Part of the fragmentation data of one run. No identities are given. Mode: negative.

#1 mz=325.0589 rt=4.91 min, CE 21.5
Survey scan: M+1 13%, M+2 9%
325.0589 (100)
162.0247 (27)
163.0326 (15)
70.9683 (7)
307.2235 (2)
107.8438 (2)
227.1992 (1)
65.0032 (1)
103.8507 (1)
73.0410 (1)

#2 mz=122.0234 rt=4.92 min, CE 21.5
122.0234 (100)
94.0282 (30)
118.1137 (5)

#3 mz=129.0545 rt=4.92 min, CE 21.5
85.0278 (100)
99.9242 (80)
129.0544 (62)
84.9834 (47)
101.0229 (32)
60.9571 (23)

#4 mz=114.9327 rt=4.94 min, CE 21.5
99.9243 (100)
114.9327 (98)
68.9943 (14)
97.9299 (10)

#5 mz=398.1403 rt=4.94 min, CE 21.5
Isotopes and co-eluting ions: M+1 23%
353.1424 (100)
99.9243 (72)
144.9223 (44)
115.9195 (41)
100.9321 (21)
163.0325 (5)
228.8057 (3)

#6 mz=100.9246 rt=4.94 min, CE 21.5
100.9246 (100)
83.9294 (3)

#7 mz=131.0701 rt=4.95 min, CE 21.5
113.9249 (100)
99.9243 (49)
87.0437 (26)
85.0643 (15)
98.9379 (7)
113.0235 (7)

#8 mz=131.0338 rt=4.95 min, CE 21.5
113.9249 (100)
99.9244 (28)
87.0437 (25)
85.0644 (14)
131.0338 (9)
51.0554 (4)
93.9902 (3)

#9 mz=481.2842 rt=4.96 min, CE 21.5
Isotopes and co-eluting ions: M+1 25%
481.2837 (100)
283.2643 (5)
284.2683 (2)
197.0113 (1)
163.0324 (1)
167.0012 (1)

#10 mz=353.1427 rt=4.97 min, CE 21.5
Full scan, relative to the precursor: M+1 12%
353.1429 (100)
116.9271 (10)
99.9244 (3)
115.9193 (2)
309.1529 (1)
100.9323 (1)
335.1328 (1)
341.1425 (1)
337.1537 (1)

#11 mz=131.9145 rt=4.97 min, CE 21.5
115.9194 (100)
99.9243 (7)
100.9322 (6)

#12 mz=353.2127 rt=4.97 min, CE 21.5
353.2095 (100)
116.9272 (38)
99.9241 (17)
309.1533 (6)
115.9195 (5)
100.9326 (5)
80.8836 (2)
79.9141 (2)
113.9445 (2)
94.8955 (2)

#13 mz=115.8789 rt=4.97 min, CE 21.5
99.9244 (100)
70.9156 (11)
115.8768 (6)

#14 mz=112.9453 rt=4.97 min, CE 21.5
68.9943 (100)

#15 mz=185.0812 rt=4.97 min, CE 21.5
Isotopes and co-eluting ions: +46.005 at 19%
141.0909 (100)
185.0812 (67)
156.8940 (67)
140.8990 (36)
125.0960 (27)
140.8666 (19)
116.9275 (11)
138.8886 (10)
127.8887 (10)
123.0804 (10)
167.0703 (8)
97.0645 (8)
101.9032 (7)
171.8893 (7)

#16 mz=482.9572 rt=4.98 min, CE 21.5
351.1951 (100)
284.2675 (86)
283.2647 (68)
285.2695 (37)
163.0323 (35)
327.8784 (27)
329.6594 (24)
145.8198 (24)
62.0599 (23)
84.9533 (21)

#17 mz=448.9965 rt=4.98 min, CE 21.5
163.0322 (100)
359.2693 (41)
266.2195 (41)
278.7887 (40)
277.9607 (36)
117.0818 (35)

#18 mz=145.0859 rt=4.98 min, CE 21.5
115.9194 (100)
100.9322 (70)
116.9196 (11)
101.9323 (8)
99.9244 (8)
101.0592 (4)
116.9274 (4)

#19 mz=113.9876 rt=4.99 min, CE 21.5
68.9943 (100)
69.9976 (85)
97.9298 (30)
113.9877 (14)

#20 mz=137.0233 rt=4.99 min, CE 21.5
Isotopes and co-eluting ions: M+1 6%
93.0331 (100)
137.0232 (95)
71.0351 (30)
89.9956 (6)

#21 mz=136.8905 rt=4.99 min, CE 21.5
136.8905 (100)
93.0332 (24)
67.9536 (2)

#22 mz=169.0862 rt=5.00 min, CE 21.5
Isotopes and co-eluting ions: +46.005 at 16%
125.0959 (100)
169.0865 (35)
97.0644 (7)
125.0595 (7)
83.0486 (5)

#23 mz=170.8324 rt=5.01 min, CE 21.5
170.8324 (100)
127.0751 (65)
127.1119 (14)
109.0646 (8)
126.0996 (6)
73.9850 (6)
98.0078 (5)
156.9594 (5)
59.0121 (5)

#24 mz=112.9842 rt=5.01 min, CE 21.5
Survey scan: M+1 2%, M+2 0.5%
68.9943 (100)
112.9842 (10)

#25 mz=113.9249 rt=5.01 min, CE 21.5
113.9249 (100)
68.9943 (35)
69.9976 (28)
97.9298 (10)

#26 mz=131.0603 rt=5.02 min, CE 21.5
131.0604 (100)
113.9249 (45)
99.9244 (14)
87.0436 (11)
85.0646 (6)
67.0612 (2)

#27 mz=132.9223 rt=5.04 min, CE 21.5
115.9194 (100)
132.9222 (19)
100.9321 (10)
116.9193 (4)

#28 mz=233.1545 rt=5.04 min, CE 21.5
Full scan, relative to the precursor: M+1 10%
233.1543 (100)
83.0486 (2)
188.9422 (1)
163.0321 (1)
159.0647 (1)
142.8515 (1)

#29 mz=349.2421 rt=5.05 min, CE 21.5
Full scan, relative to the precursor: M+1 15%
349.2419 (100)
303.3713 (1)
156.9292 (1)
236.7575 (1)
106.8583 (1)

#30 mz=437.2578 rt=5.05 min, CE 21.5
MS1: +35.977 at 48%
437.2578 (100)
283.2632 (15)
152.9855 (8)
112.9843 (6)
163.0328 (2)
143.9573 (2)
90.0530 (2)
279.0850 (2)

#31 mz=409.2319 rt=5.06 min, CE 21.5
163.0325 (100)

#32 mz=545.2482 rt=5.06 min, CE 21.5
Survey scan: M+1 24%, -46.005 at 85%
499.2427 (100)
163.0325 (26)
357.1793 (7)
334.2636 (7)
196.0497 (7)
62.9655 (6)

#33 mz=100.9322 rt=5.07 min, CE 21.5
100.9322 (100)
99.9243 (30)
100.9246 (30)
100.9635 (1)
100.8977 (1)

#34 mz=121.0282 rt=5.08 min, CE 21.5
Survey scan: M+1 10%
121.0282 (100)
70.9129 (10)
70.9162 (3)
94.0285 (2)

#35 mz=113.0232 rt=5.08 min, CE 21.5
68.9943 (100)

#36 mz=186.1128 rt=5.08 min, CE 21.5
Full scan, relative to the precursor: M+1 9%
186.1127 (100)
125.0959 (70)
158.8919 (9)
142.8965 (6)
142.0946 (3)
81.9940 (3)

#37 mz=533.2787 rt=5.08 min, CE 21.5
163.0325 (100)
158.9745 (8)

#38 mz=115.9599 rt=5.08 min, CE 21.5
99.9243 (100)
115.9576 (5)

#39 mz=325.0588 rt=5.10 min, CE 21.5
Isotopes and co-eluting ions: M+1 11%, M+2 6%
325.0587 (100)
69.0619 (39)
162.0247 (29)
163.0325 (18)
307.2249 (2)
307.1930 (2)
175.8647 (2)
53.0331 (2)
52.9991 (2)
98.0070 (1)

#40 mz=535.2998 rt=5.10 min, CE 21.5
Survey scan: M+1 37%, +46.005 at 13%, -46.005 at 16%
163.0325 (100)
165.0280 (6)
535.3012 (3)
164.0354 (3)

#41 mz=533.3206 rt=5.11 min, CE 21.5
163.0325 (100)
158.9744 (7)
533.3261 (6)

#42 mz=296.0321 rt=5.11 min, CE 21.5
296.0322 (100)
277.2172 (4)
171.1019 (3)
177.1564 (3)
145.1375 (2)
277.6928 (2)
114.0995 (2)

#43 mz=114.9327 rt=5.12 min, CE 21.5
114.9327 (100)
99.9243 (79)
68.9942 (12)
97.9298 (8)

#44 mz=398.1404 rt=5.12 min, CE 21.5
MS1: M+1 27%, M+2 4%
353.1427 (100)
99.9243 (67)
144.9223 (51)
115.9194 (38)
100.9324 (16)
163.0325 (4)
116.9274 (3)

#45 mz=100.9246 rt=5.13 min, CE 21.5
100.9321 (100)
100.9246 (33)
99.9243 (32)
100.9636 (1)
100.8979 (1)

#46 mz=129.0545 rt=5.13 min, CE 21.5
71.0023 (100)
99.9242 (64)
85.0279 (60)
129.0543 (31)
84.9836 (27)
101.0227 (26)
97.9298 (18)

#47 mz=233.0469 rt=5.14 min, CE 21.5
233.0461 (100)
70.0517 (29)
163.0326 (5)
83.0486 (5)
113.1195 (3)

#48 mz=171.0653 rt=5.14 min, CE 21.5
127.0751 (100)
171.0657 (49)
127.1113 (16)
109.0647 (10)
99.0801 (10)
121.9455 (9)
115.9192 (9)

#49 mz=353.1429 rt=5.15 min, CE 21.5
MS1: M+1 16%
353.1430 (100)
116.9272 (9)
99.9243 (5)
115.9194 (2)
309.1530 (2)
335.1337 (1)
195.8868 (1)
100.9326 (1)

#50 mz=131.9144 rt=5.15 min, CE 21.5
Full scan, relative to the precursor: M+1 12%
115.9194 (100)
99.9244 (7)
100.9321 (6)

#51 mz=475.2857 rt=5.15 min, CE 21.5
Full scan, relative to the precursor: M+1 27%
475.2855 (100)
460.2615 (4)
163.0325 (3)
165.0281 (2)
457.2748 (2)
263.0115 (1)
161.8689 (1)
370.7080 (1)
418.1225 (1)
59.8990 (1)
170.1958 (1)
245.9774 (1)
106.0897 (1)
64.0387 (1)

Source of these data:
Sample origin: Solanum lycopersicum
Mass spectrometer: Thermo Q Exactive Plus Orbitrap
Material: roots
Treatment: control (no waterlogging)
Strain: Moneymaker
Extract: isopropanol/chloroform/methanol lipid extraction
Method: C30 reversed phase, negative mode
Sample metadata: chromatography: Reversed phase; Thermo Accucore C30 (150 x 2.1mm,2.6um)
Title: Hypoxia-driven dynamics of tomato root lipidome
